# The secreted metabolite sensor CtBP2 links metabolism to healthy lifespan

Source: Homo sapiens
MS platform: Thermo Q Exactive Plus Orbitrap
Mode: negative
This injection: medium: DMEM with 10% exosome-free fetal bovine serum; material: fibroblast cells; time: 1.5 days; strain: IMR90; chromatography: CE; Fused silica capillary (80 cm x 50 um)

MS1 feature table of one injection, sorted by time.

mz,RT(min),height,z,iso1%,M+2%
681.589,11.24,1.3e4,2,49,-
873.592,11.24,1.3e4,-,-,-
606.528,11.24,1.3e4,2,45,-
915.040,11.24,1.3e4,-,-,-
1002.027,11.24,1.2e4,-,-,-
971.570,11.24,1.1e4,2,64,-
761.035,11.24,1.1e4,2,54,-
768.576,11.24,1.1e4,2,48,-
779.566,11.24,1.1e4,2,47,-
81.122,11.24,8.4e3,-,-,-
933.571,11.24,7.2e3,-,-,-
982.561,11.24,6.1e3,-,-,-
874.094,11.24,6.0e3,-,-,-
979.111,11.24,5.9e3,-,-,-
723.036,11.24,5.7e3,-,-,-
654.081,11.24,5.5e3,-,-,-
598.485,11.24,5.3e3,-,-,-
799.032,11.24,5.2e3,-,-,-
945.497,11.24,5.1e3,-,-,-
632.099,11.25,3.5e5,1,13,5
843.136,11.25,7.5e4,1,22,5
557.038,11.25,3.0e4,1,6,-
817.062,11.25,2.9e4,1,12,-
673.547,11.25,2.8e4,-,-,-
768.074,11.25,2.7e4,1,19,-
779.065,11.25,2.4e4,1,21,-
422.061,11.25,2.1e4,-,-,-
624.558,11.25,2.0e4,2,50,-
866.051,11.25,1.9e4,2,56,-
786.606,11.25,1.7e4,2,48,-
737.617,11.25,1.5e4,-,-,-
289.995,11.25,1.5e4,-,-,-
884.584,11.25,1.4e4,-,-,-
847.520,11.25,1.3e4,1,20,-
817.564,11.25,1.2e4,-,-,-
730.577,11.25,1.1e4,-,-,-
451.520,11.25,9.9e3,-,-,-
443.046,11.25,9.5e3,-,-,-
406.985,11.25,9.4e3,-,-,-
896.508,11.25,8.8e3,-,-,-
557.540,11.25,8.8e3,-,-,-
810.023,11.25,8.4e3,-,-,-
693.513,11.25,8.1e3,-,-,-
300.458,11.25,7.9e3,-,-,-
1020.558,11.25,7.3e3,-,-,-
1039.089,11.25,7.2e3,-,-,-
941.615,11.25,6.5e3,2,129,-
1028.098,11.25,6.5e3,-,-,-
738.118,11.25,6.3e3,-,-,-
356.987,11.25,6.2e3,-,-,-
144.992,11.25,5.4e3,-,-,-
403.053,11.25,5.4e3,-,-,-
885.085,11.25,5.1e3,-,-,-
112.052,11.25,5.0e3,-,-,-
632.600,11.25,4.9e3,-,-,-
192.018,11.26,6.7e4,-,-,-
892.124,11.26,9.8e3,-,-,-
232.010,11.26,8.9e3,-,-,-
704.505,11.26,8.4e3,-,-,-
1046.629,11.26,6.3e3,-,-,-
102.970,11.26,6.1e3,-,-,-
575.570,11.26,5.4e3,-,-,-
617.017,11.27,1.1e5,1,10,-
828.053,11.27,4.6e4,1,12,-
120.981,11.27,1.5e4,-,-,-
655.516,11.27,1.4e4,-,-,-
395.037,11.27,1.4e4,-,-,-
771.524,11.27,1.0e4,-,-,-
858.511,11.27,9.9e3,-,-,-
674.048,11.27,7.5e3,-,-,-
877.043,11.27,7.4e3,-,-,-
828.555,11.27,5.3e3,2,99,-
493.014,11.27,5.3e3,-,-,-
281.978,11.27,5.3e3,-,-,-
405.982,11.28,1.5e5,-,-,-
176.936,11.28,6.0e4,-,-,-
714.994,11.28,3.5e4,1,12,-
184.001,11.28,1.8e4,-,-,-
666.006,11.28,9.8e3,-,-,-
926.030,11.28,9.7e3,-,-,-
329.987,11.28,9.7e3,-,-,-
392.107,11.28,7.1e3,-,-,-
210.035,11.28,7.0e3,-,-,-
541.022,11.28,5.1e3,-,-,-
422.087,11.29,2.4e4,1,23,-
812.971,11.29,7.6e3,-,-,-
407.986,11.29,5.2e3,-,-,-
503.959,11.30,5.2e4,-,-,-
94.980,11.30,4.2e4,-,-,-
601.935,11.30,1.9e4,-,-,-
210.540,11.30,9.0e3,-,-,-
386.016,11.30,8.1e3,-,-,-
465.982,11.30,1.8e4,1,13,-
76.970,11.30,1.7e4,-,-,-
693.996,11.30,1.3e4,1,18,-
699.912,11.30,9.0e3,-,-,-
216.928,11.31,8.6e3,-,-,-
390.900,11.32,4.1e4,-,-,-
108.996,11.32,3.3e4,-,-,-
75.561,11.32,1.7e4,-,-,-
488.877,11.32,1.6e4,-,-,-
610.799,11.32,1.5e4,-,-,-
512.822,11.32,1.1e4,-,-,-
236.902,11.32,7.6e3,-,-,-
334.879,11.32,6.1e3,-,-,-
586.854,11.33,7.9e3,-,-,-
377.025,11.33,6.0e3,-,-,-
432.856,11.33,5.3e3,-,-,-
181.072,11.34,4.2e4,-,-,-
96.968,11.36,5.1e3,-,-,-
542.934,11.38,6.1e3,-,-,-
966.930,11.39,8.7e4,1,21,8
679.918,11.39,2.5e4,1,41,-
323.028,11.39,1.1e4,-,-,-
871.911,11.39,7.1e3,-,-,-
80.963,11.39,6.9e3,-,-,-
1024.432,11.39,6.4e3,-,-,-
1015.919,11.39,5.0e3,-,-,-
931.890,11.39,4.7e3,-,-,-
504.943,11.40,2.8e4,1,13,-
158.925,11.40,2.5e4,-,-,-
493.945,11.40,1.2e4,-,-,-
920.899,11.40,1.0e4,1,37,-
120.742,11.40,6.6e3,-,-,-
520.916,11.40,5.3e3,-,-,-
241.478,11.41,8.9e4,2,28,-
200.994,11.41,1.3e4,-,-,-
300.950,11.41,1.1e4,2,20,-
403.992,11.41,8.2e3,-,-,-
591.922,11.41,6.1e3,-,-,-
259.057,11.41,4.9e3,-,-,-
289.961,11.41,4.8e3,-,-,-
678.914,11.42,2.0e5,-,-,-
181.072,11.42,5.3e4,-,-,-
108.996,11.42,3.4e4,-,-,-
602.919,11.42,1.9e4,-,-,-
776.892,11.42,1.8e4,1,13,-
73.029,11.42,1.3e4,-,-,-
969.889,11.42,1.0e4,-,-,-
251.961,11.42,8.2e3,-,-,-
75.437,11.42,8.1e3,-,-,-
564.951,11.42,7.6e3,1,22,-
166.066,11.42,5.8e3,-,-,-
921.400,11.42,5.2e3,-,-,-
155.002,11.43,1.5e4,-,-,-
874.869,11.43,1.1e4,-,-,-
700.896,11.43,1.0e4,-,-,-
281.972,11.43,9.9e3,-,-,-
176.936,11.46,3.5e4,-,-,-
108.996,11.47,4.0e4,-,-,-
181.072,11.48,6.4e4,-,-,-
94.980,11.48,4.8e4,-,-,-
174.947,11.48,4.5e4,-,-,-
75.562,11.48,1.9e4,-,-,-
414.845,11.48,5.7e3,-,-,-
236.902,11.49,1.1e4,-,-,-
236.023,11.49,1.5e4,-,-,-
373.065,11.49,5.2e3,-,-,-
94.981,11.50,4.8e4,-,-,-
96.960,11.50,1.4e4,-,-,-
608.835,11.50,5.0e3,-,-,-
137.040,11.50,4.9e3,-,-,-
275.088,11.51,3.5e4,1,12,-
610.799,11.51,2.9e4,1,6,-
334.879,11.51,1.4e4,1,9,-
432.856,11.52,1.1e4,-,-,-
254.913,11.52,6.3e3,-,-,-
352.890,11.52,5.9e3,-,-,-
409.145,11.52,4.8e3,-,-,-
176.936,11.53,4.3e4,-,-,-
75.009,11.53,1.1e4,-,-,-
76.970,11.54,1.9e4,-,-,-
108.996,11.56,3.8e4,-,-,-
130.033,11.58,5.0e3,-,-,-
261.072,11.59,2.2e4,1,12,-
364.944,11.60,7.9e4,1,4,3
560.898,11.60,1.7e4,-,-,-
632.919,11.60,9.2e3,-,-,-
682.820,11.60,8.5e3,-,-,-
406.900,11.60,5.0e3,-,-,-
168.991,11.61,2.4e5,1,3,1
266.967,11.61,1.0e5,1,4,2
508.986,11.61,4.0e4,1,10,6
462.921,11.61,3.1e4,1,6,4
284.978,11.61,2.3e4,1,6,-
356.999,11.61,1.7e4,1,8,-
454.976,11.61,9.4e3,-,-,-
606.963,11.61,7.3e3,1,19,-
288.949,11.61,5.1e3,-,-,-
338.988,11.62,1.0e5,1,8,3
436.965,11.62,6.4e4,1,7,4
382.955,11.62,1.5e4,-,-,-
481.166,11.62,5.4e3,1,22,-
534.942,11.62,1.7e4,-,-,-
658.874,11.63,6.3e3,-,-,-
584.843,11.63,6.1e3,-,-,-
94.981,11.66,4.6e4,-,-,-
98.974,11.66,8.7e3,-,-,-
80.963,11.68,5.4e3,-,-,-
429.020,11.68,1.1e4,-,-,-
